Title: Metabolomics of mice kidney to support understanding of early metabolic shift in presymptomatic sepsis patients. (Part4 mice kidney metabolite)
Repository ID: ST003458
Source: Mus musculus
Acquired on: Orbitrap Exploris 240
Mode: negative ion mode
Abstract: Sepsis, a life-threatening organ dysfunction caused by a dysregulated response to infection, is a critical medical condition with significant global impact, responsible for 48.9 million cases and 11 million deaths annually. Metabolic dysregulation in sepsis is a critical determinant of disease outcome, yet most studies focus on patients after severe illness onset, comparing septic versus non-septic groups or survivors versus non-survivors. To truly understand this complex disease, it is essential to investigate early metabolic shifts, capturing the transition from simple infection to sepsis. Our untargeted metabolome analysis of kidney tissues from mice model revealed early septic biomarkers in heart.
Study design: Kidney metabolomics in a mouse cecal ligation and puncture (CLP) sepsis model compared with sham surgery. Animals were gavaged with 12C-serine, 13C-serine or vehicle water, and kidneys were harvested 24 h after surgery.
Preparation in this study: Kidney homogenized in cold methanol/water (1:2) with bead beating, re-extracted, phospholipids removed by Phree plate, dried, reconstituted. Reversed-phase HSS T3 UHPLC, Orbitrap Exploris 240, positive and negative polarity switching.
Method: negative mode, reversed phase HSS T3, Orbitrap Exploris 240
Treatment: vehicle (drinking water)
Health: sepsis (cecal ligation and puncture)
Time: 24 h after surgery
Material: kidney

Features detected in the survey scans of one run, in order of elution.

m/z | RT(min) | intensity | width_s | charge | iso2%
335.110 | 7.21 | 9.3e4 | 3 | - | -
89.024 | 7.22 | 5.1e5 | 14 | 1 | -
677.337 | 7.22 | 1.1e5 | 3 | 1 | -
173.082 | 7.22 | 1.1e5 | 5 | - | -
543.266 | 7.22 | 1.0e5 | 3 | - | -
386.230 | 7.22 | 9.6e4 | 5 | - | -
671.318 | 7.22 | 8.3e4 | 4 | - | -
429.272 | 7.22 | 7.6e4 | 3 | - | -
406.198 | 7.23 | 5.2e5 | 3 | 1 | -
520.192 | 7.23 | 1.2e5 | 3 | - | -
575.270 | 7.23 | 1.2e5 | 3 | - | -
631.331 | 7.23 | 1.1e5 | 3 | - | -
507.282 | 7.23 | 9.4e4 | 3 | - | -
719.373 | 7.23 | 8.6e4 | 3 | 1 | -
211.098 | 7.24 | 3.1e5 | 4 | 1 | -
185.082 | 7.24 | 1.6e5 | 5 | - | -
183.005 | 7.24 | 1.3e5 | 3 | - | -
167.108 | 7.24 | 8.8e4 | 4 | - | -
390.240 | 7.26 | 5.0e5 | 5 | 1 | -
243.124 | 7.26 | 1.5e5 | 3 | - | -
249.032 | 7.26 | 1.3e5 | 3 | - | -
390.159 | 7.26 | 1.2e5 | 3 | - | -
910.526 | 7.26 | 1.1e5 | 3 | - | -
645.363 | 7.26 | 9.7e4 | 3 | - | -
713.350 | 7.26 | 9.0e4 | 3 | - | -
504.233 | 7.26 | 8.8e4 | 4 | - | -
447.262 | 7.26 | 8.5e4 | 7 | - | -
662.351 | 7.26 | 7.7e4 | 3 | - | -
484.153 | 7.27 | 4.6e5 | 3 | 1 | -
611.414 | 7.27 | 3.2e5 | 3 | 1 | -
687.376 | 7.27 | 1.5e5 | 3 | 1 | -
635.337 | 7.27 | 1.1e5 | 5 | 1 | -
299.935 | 7.27 | 1.1e5 | 3 | - | -
599.357 | 7.27 | 1.0e5 | 3 | 1 | -
755.364 | 7.27 | 9.9e4 | 3 | - | -
666.420 | 7.27 | 8.7e4 | 3 | 1 | -
526.361 | 7.27 | 7.5e4 | 3 | - | -
309.963 | 7.28 | 2.9e5 | 3 | 1 | -
471.283 | 7.28 | 1.9e5 | 3 | 1 | -
759.404 | 7.28 | 9.1e4 | 3 | - | -
